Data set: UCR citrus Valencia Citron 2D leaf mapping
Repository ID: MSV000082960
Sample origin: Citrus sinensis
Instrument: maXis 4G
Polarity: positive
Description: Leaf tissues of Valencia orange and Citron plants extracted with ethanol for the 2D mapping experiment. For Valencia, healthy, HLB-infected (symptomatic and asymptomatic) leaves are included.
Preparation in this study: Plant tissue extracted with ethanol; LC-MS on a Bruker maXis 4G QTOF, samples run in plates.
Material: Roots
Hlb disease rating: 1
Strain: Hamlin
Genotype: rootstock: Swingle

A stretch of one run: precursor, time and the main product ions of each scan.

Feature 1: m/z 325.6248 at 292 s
top (> 60 %)	239.072	271.092
high (25–60 %)	107.052	210.996	217.043	241.054	253.088	258.085	259.107	281.208	285.117	297.114	324.086
mid (5–25 %)	121.104	148.084	152.018	199.098	229.106	231.071	252.917	272.093	281.080

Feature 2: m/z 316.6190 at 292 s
top (> 60 %)	149.061	282.096
mid (5–25 %)	141.060	182.056	185.096	197.071	201.047	202.073	225.136	229.087	241.937	246.109	259.966	261.086	262.083	273.046	273.091	275.072	281.075	285.103	288.051	297.901

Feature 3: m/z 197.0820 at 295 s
top (> 60 %)	174.974
high (25–60 %)	179.074
mid (5–25 %)	84.964	109.066	110.997	142.051	151.074	152.020	154.085	155.076	156.960	158.002	162.042	166.046	170.043	172.041	179.052	179.217	182.049	185.049	192.984	194.056

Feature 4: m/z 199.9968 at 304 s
top (> 60 %)	199.995
high (25–60 %)	129.071	157.059	158.004	161.018	171.082	171.118	175.972	176.042	185.049	194.052	194.990
mid (5–25 %)	95.087	140.953	141.071	153.070	157.099	170.024	172.024	181.988	183.077	184.088

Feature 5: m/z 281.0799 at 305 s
top (> 60 %)	281.082
mid (5–25 %)	82.944	163.113	194.951	233.002	257.114	258.948
low (≤ 5 %)	180.950	190.035	205.043	206.046	206.188	213.922	220.089	238.994	256.934	258.088	259.104	260.026	268.114	274.174

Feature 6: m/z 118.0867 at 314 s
top (> 60 %)	118.087
mid (5–25 %)	118.067

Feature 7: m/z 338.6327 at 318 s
top (> 60 %)	337.107
high (25–60 %)	98.975	116.986	134.996	234.090	243.100
mid (5–25 %)	81.033	135.082	146.048	158.013	176.025	190.081	215.111	220.095	225.088	229.098	230.110	252.103	264.106	265.089	267.118	273.112

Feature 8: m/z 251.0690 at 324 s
top (> 60 %)	251.069
low (≤ 5 %)	251.143

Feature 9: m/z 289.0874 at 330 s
top (> 60 %)	275.077
high (25–60 %)	266.071
mid (5–25 %)	175.039	229.087	248.059	251.070	257.067	276.080	284.080	287.086
low (≤ 5 %)	161.038	183.082	187.041	211.074	213.056	230.089	266.026	266.273	267.078	269.079	278.085	285.044

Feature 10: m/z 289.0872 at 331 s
top (> 60 %)	266.072	275.075
high (25–60 %)	229.086
mid (5–25 %)	170.042	211.080	213.053	248.066	251.069	257.064	267.073	278.080	285.046	287.083
low (≤ 5 %)	133.045	165.068	175.036	183.082	185.059	187.034	230.092	276.073	289.087

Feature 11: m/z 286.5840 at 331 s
top (> 60 %)	275.076
high (25–60 %)	229.087	266.074
mid (5–25 %)	175.040	182.096	196.116	211.077	248.055	257.065	266.289	266.299	278.085	284.083
low (≤ 5 %)	183.079	185.056	197.115	198.127	230.057	271.046	273.065	274.076	285.050

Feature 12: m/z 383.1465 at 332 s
top (> 60 %)	371.106	383.147
high (25–60 %)	229.088	266.070	275.074
mid (5–25 %)	211.075	257.064	277.071	285.044	303.054	321.065	362.124	372.109	380.105
low (≤ 5 %)	175.037	248.057	267.032	267.095	301.081	313.137	371.063	371.796

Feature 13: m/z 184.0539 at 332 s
top (> 60 %)	170.043
high (25–60 %)	161.038	179.046	182.053
mid (5–25 %)	97.977	129.068	138.831	142.048	152.030	153.062	156.041	159.953	159.972	160.021	162.008	166.955
low (≤ 5 %)	84.961	124.036	144.033	155.080	161.208	171.043

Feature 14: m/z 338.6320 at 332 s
top (> 60 %)	337.104
high (25–60 %)	98.974	140.002	158.012	176.024	265.092
mid (5–25 %)	116.990	119.084	165.073	181.025	199.040	200.080	211.083	211.114	215.098	234.090	237.130	243.098	295.167	306.098	325.178	333.087

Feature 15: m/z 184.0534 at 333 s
top (> 60 %)	170.043
high (25–60 %)	159.967	161.036	179.047
mid (5–25 %)	113.963	124.037	125.984	129.070	131.975	134.041	141.961	142.048	143.030	147.046	152.031	153.062	156.027	161.143	171.046	180.046	182.053
low (≤ 5 %)	157.062

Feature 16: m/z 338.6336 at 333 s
top (> 60 %)	337.104
mid (5–25 %)	98.976	101.058	116.985	140.002	158.014	169.091	176.016	189.053	199.113	223.914	227.076	230.091	231.078	234.100	245.147	265.089	275.112	298.113	303.063	315.103	337.067

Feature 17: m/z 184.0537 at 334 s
top (> 60 %)	170.044
high (25–60 %)	161.035	179.048
mid (5–25 %)	84.960	97.975	128.060	129.066	140.063	141.018	142.046	144.086	152.034	159.967	161.004	162.043	170.179	170.217	174.161	177.991	180.053	182.048	184.056

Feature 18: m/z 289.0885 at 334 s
top (> 60 %)	266.072	275.076
high (25–60 %)	229.087
mid (5–25 %)	170.036	175.040	251.066	257.069	267.044	268.060	273.059	276.076	284.084	285.052	287.082
low (≤ 5 %)	152.030	161.039	183.083	185.061	220.938	230.087	266.298	278.076

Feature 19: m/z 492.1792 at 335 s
top (> 60 %)	264.100
high (25–60 %)	282.109
mid (5–25 %)	229.088	251.069	265.104	305.128	489.222
low (≤ 5 %)	175.042	213.058	218.102	252.079	261.185	267.104	269.081	270.083	281.067	371.109	380.117	385.115	386.108	395.114	490.226

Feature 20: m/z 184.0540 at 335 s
top (> 60 %)	161.037	170.040	179.049
high (25–60 %)	152.033	155.088	159.971	182.052
mid (5–25 %)	105.033	129.072	133.045	134.039	138.035	139.042	141.070	150.027	160.974	169.011	169.891	170.000	170.202	172.038	184.052

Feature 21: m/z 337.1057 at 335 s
top (> 60 %)	337.105
mid (5–25 %)	111.042	315.104
low (≤ 5 %)	156.046	158.104	159.041	165.926	175.153	185.009	199.148	207.041	214.106	217.050	219.115	221.038	223.966	237.074	279.077	286.028	292.108	294.910	307.088

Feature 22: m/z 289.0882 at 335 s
top (> 60 %)	266.072	275.076
high (25–60 %)	229.087
mid (5–25 %)	161.037	175.038	187.041	211.074	230.087	248.066	251.071	257.066	269.077	273.069	276.079	285.043	287.090	289.089
low (≤ 5 %)	196.059	227.887	244.105	257.299	277.807

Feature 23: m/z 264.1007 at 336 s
top (> 60 %)	264.102
high (25–60 %)	177.045
mid (5–25 %)	131.044	170.964	179.088	180.953	193.094	194.904	198.949	200.951	209.119	218.941	223.171	225.001	232.092	234.946	234.982	235.018	237.050	241.112	245.060	252.127

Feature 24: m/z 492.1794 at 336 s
top (> 60 %)	264.100
high (25–60 %)	489.224
mid (5–25 %)	229.086	251.071	261.180	265.100	266.074	269.086	281.080	282.109	303.056	386.109	401.247	402.250	445.234	490.227
low (≤ 5 %)	213.055	267.092	272.073	275.080	283.113	490.159

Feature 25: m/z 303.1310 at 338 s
top (> 60 %)	258.074	287.079
high (25–60 %)	217.093	229.088	240.109	257.056	270.074	272.073	281.075	286.070	290.085
mid (5–25 %)	158.020	205.044	206.079	213.050	231.082	231.939	259.089	262.165	269.066	273.096	301.130

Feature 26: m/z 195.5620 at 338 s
top (> 60 %)	161.037	170.043	179.049
high (25–60 %)	193.057
mid (5–25 %)	115.030	128.060	133.040	135.041	142.030	152.028	155.085	156.952	162.039	173.039	174.972	182.052
low (≤ 5 %)	155.869	156.089	160.034	177.058	184.052	185.104

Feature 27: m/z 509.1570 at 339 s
top (> 60 %)	281.077
high (25–60 %)	251.069
mid (5–25 %)	229.085	252.078	266.067	269.083	282.081	299.059	299.089	393.117	401.114	415.177
low (≤ 5 %)	270.086	274.089	275.052	277.184	281.144	303.058	350.036	380.733	433.736	477.141

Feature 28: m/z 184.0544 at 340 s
top (> 60 %)	170.042	179.046
high (25–60 %)	105.030	161.038
mid (5–25 %)	113.965	117.981	120.050	127.056	127.076	128.064	133.981	141.961	152.031	157.067	159.982	161.104	161.155	171.043	172.968	173.047	180.051	182.051

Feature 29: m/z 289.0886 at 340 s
top (> 60 %)	266.071	275.076
high (25–60 %)	229.086	257.067
mid (5–25 %)	155.089	159.044	161.038	170.042	175.038	207.932	248.061	251.072	258.070	269.083	273.065	276.080	278.082	289.085
low (≤ 5 %)	174.116	213.060	214.056	279.291

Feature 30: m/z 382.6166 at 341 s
top (> 60 %)	371.103
high (25–60 %)	266.071	275.080	362.104	380.111
mid (5–25 %)	136.040	137.044	168.062	207.104	211.074	220.100	229.086	230.090	253.037	257.069	260.077	277.086	303.057	313.145	358.018	365.149	372.106

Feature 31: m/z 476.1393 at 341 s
top (> 60 %)	251.070
high (25–60 %)	269.082	371.106
mid (5–25 %)	229.086	252.070	266.069
low (≤ 5 %)	217.126	230.089	251.025	257.070	258.063	263.154	269.318	270.083	275.075	292.094	303.053	362.103	363.116	380.111	456.220	476.142

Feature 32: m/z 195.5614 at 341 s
top (> 60 %)	161.038	170.043
high (25–60 %)	179.049	193.060
mid (5–25 %)	128.063	133.045	173.042	174.969	175.043	179.029	182.048	184.028	184.059	191.053
low (≤ 5 %)	124.036	139.023	143.016	152.034	157.065	161.153	170.010	170.210

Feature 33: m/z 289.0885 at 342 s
top (> 60 %)	275.075
high (25–60 %)	229.084	257.071	266.071
mid (5–25 %)	152.032	170.044	175.038	187.041	189.033	213.054	224.042	230.091	251.066	269.081	269.290	276.085	285.046
low (≤ 5 %)	90.977	189.994	207.140	216.087	259.052

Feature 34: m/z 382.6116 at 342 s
top (> 60 %)	371.104
high (25–60 %)	177.055	266.071	275.079	362.104	380.115
mid (5–25 %)	119.048	161.095	189.055	203.039	207.096	229.087	257.073	267.102	285.043	303.056	309.144	313.144	337.147	347.143	365.143	372.108

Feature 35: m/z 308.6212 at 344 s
top (> 60 %)	234.093	243.099
high (25–60 %)	229.095	252.105	274.098	305.088
mid (5–25 %)	105.032	167.069	168.063	173.048	190.006	195.076	209.090	225.084	228.092	237.130	240.104	241.078	243.064	256.091	263.058	265.090

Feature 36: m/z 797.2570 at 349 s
top (> 60 %)	281.079
high (25–60 %)	299.090	539.167
mid (5–25 %)	282.083	300.093	536.160	540.172
low (≤ 5 %)	196.110	283.087	305.092	306.153	322.105	416.120	536.663	541.174

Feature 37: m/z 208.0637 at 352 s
top (> 60 %)	185.048	194.055
high (25–60 %)	84.960	198.054	208.066
mid (5–25 %)	105.069	125.986	143.995	146.006	152.057	154.989	162.007	167.036	167.215	170.022	174.968	176.022	176.180	178.093	184.978	196.070	201.987

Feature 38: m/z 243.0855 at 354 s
top (> 60 %)	175.041
high (25–60 %)	147.046	189.055	227.071
mid (5–25 %)	128.065	131.048	131.974	132.054	143.084	155.051	173.064	182.067	188.077	195.029	199.042	212.083	213.054	227.807	228.072	229.067	234.084	241.080

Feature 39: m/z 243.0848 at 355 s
top (> 60 %)	175.041
high (25–60 %)	227.071
mid (5–25 %)	113.965	147.046	153.070	154.989	159.046	163.038	176.039	185.058	189.057	197.062	199.038	199.073	215.064	217.089	219.079	219.254	220.051	229.094	232.075	233.081

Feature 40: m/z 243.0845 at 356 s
top (> 60 %)	175.041	189.056	219.078	227.072
high (25–60 %)	93.068	117.068	131.052	159.057	176.051	183.080	217.086	228.076	229.089
mid (5–25 %)	119.048	145.063	147.054	167.026	175.080	186.066	203.036	203.065	232.061

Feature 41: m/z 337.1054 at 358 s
top (> 60 %)	337.106
mid (5–25 %)	122.037	145.115	149.131	161.923	185.969	229.062	258.066	273.180	273.714	276.903	279.046	310.064	312.931	315.110	321.082	325.098	332.226
low (≤ 5 %)	107.082	191.025	276.098	320.046

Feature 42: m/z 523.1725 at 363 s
top (> 60 %)	265.085
mid (5–25 %)	243.102	244.063	266.088	272.056	281.078	299.090
low (≤ 5 %)	189.053	216.073	244.103	267.085	273.062	280.096	282.085	283.067	316.036	349.081	350.088	399.129	400.149	464.126	507.492

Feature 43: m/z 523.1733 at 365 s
top (> 60 %)	265.084
mid (5–25 %)	266.088	281.080	299.089
low (≤ 5 %)	259.098	260.100	261.103	267.089	279.080	282.083	283.093	288.085	297.089	300.091	391.122	399.119	400.125	402.128	408.122

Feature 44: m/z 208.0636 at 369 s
top (> 60 %)	176.044	185.049
high (25–60 %)	194.053
mid (5–25 %)	109.101	144.002	147.024	148.049	162.012	166.020	174.984	176.210	177.051	196.864	199.054	208.060
low (≤ 5 %)	116.996	147.999	167.012	175.022	186.928	197.059	199.160

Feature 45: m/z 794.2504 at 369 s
top (> 60 %)	281.079
high (25–60 %)	299.090	539.167
mid (5–25 %)	282.084	536.165	536.663	540.173
low (≤ 5 %)	259.096	283.087	287.075	296.084	300.096	322.108	407.112	416.124	425.122	537.161

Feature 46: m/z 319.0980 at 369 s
top (> 60 %)	296.082	305.084
high (25–60 %)	259.097	281.074	287.076	317.120
mid (5–25 %)	189.056	201.054	205.049	217.049	229.050	241.089	260.102	278.078	297.082	299.102	302.192	306.087	307.674	308.091	314.087	319.096

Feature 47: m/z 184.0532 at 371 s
top (> 60 %)	159.970	170.042	179.047
high (25–60 %)	96.993	97.968	124.042	128.060	131.971	155.048	156.093	161.034	177.983	182.050	184.052
mid (5–25 %)	129.056	155.084	158.041	161.006	163.003	168.063

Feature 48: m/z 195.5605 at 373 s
top (> 60 %)	161.036	170.043	179.047
mid (5–25 %)	89.060	120.021	139.058	141.072	147.037	152.035	156.042	156.964	169.060	171.043	173.098	174.976	182.018	182.055	183.054	184.057	191.049	192.981	193.059

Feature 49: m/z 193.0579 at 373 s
top (> 60 %)	170.045
high (25–60 %)	152.031	161.035	182.052	185.060	193.060
mid (5–25 %)	107.089	108.959	135.050	160.019	170.961	181.032	184.054

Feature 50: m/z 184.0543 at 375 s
top (> 60 %)	170.041
high (25–60 %)	141.961	152.029	159.972	160.066	161.038	162.010	179.047	180.052
mid (5–25 %)	117.978	137.132	144.004	156.093	157.063	159.957	162.041	163.963	169.026	175.036	176.047	179.091	182.054

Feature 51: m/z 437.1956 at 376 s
top (> 60 %)	235.111	377.139	437.198
high (25–60 %)	142.077	179.087	195.120	208.121	209.095	211.146	221.093	223.107	235.075	237.130	253.115	259.099	331.134	349.148	375.076	393.094	393.196	394.212	419.188

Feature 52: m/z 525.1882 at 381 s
top (> 60 %)	267.098
high (25–60 %)	281.076	494.198
mid (5–25 %)	111.037	167.077	181.088	241.779	265.084	266.087	267.058	280.133	281.036	282.086	299.090	300.185	303.064	308.111	349.066	365.953	409.127	433.311	495.109

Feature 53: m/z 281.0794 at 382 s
top (> 60 %)	281.080
mid (5–25 %)	84.957	156.014	163.114	174.978	184.076	185.153	205.011	211.076	216.890	228.195	229.955	236.949	238.057	247.259	252.138	253.928	254.930	255.925	260.959	268.088	277.042

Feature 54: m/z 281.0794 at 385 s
top (> 60 %)	281.079
mid (5–25 %)	144.992	151.006	168.052	195.109	203.935	211.080	229.097	254.137	255.100	256.037	263.079	271.090	272.078	273.079
low (≤ 5 %)	103.072	257.082	263.904	263.942	272.922	275.146	279.195

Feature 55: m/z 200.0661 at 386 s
top (> 60 %)	177.052	200.066
high (25–60 %)	186.057	191.055
mid (5–25 %)	95.085	128.954	141.067	154.076	155.049	157.052	172.996	176.015	176.042	176.984	181.153	182.070	182.980	183.077	184.056	189.066	196.053	198.062

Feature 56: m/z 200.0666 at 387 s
top (> 60 %)	177.051
high (25–60 %)	168.044	176.981	186.053	200.064
mid (5–25 %)	115.052	130.009	141.146	154.081	157.998	158.971	165.073	167.022	174.985	176.044	182.053	191.161	191.245	194.044	194.995	196.058	197.062

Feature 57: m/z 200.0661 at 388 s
top (> 60 %)	158.968	176.017	177.049	185.050	194.052	200.067
high (25–60 %)	115.055	155.086	157.069	158.003	170.030	170.067	175.969	176.041	176.965	176.984	181.073	182.070	185.234	186.067	188.082	197.018

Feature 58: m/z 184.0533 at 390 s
top (> 60 %)	170.040
mid (5–25 %)	89.937	102.891	115.029	126.952	129.071	133.043	142.045	143.997	151.053	159.967	161.042	162.011	167.029	169.053	171.050	173.043	177.977	178.060	179.045

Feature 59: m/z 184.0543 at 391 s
top (> 60 %)	179.048
high (25–60 %)	159.978	161.039	170.041	176.044	182.049
mid (5–25 %)	90.052	97.969	129.071	131.977	140.064	143.995	152.034	155.093	159.950	160.989	162.003	162.042	165.169	169.071	174.980	178.056

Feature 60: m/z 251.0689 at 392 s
top (> 60 %)	251.069
mid (5–25 %)	81.072	83.082	97.091	109.067	115.082	117.088	119.072	125.132	151.982	161.130	194.096	217.105	217.170	218.098	231.061	234.125	234.951	235.170	235.211	236.140	237.154
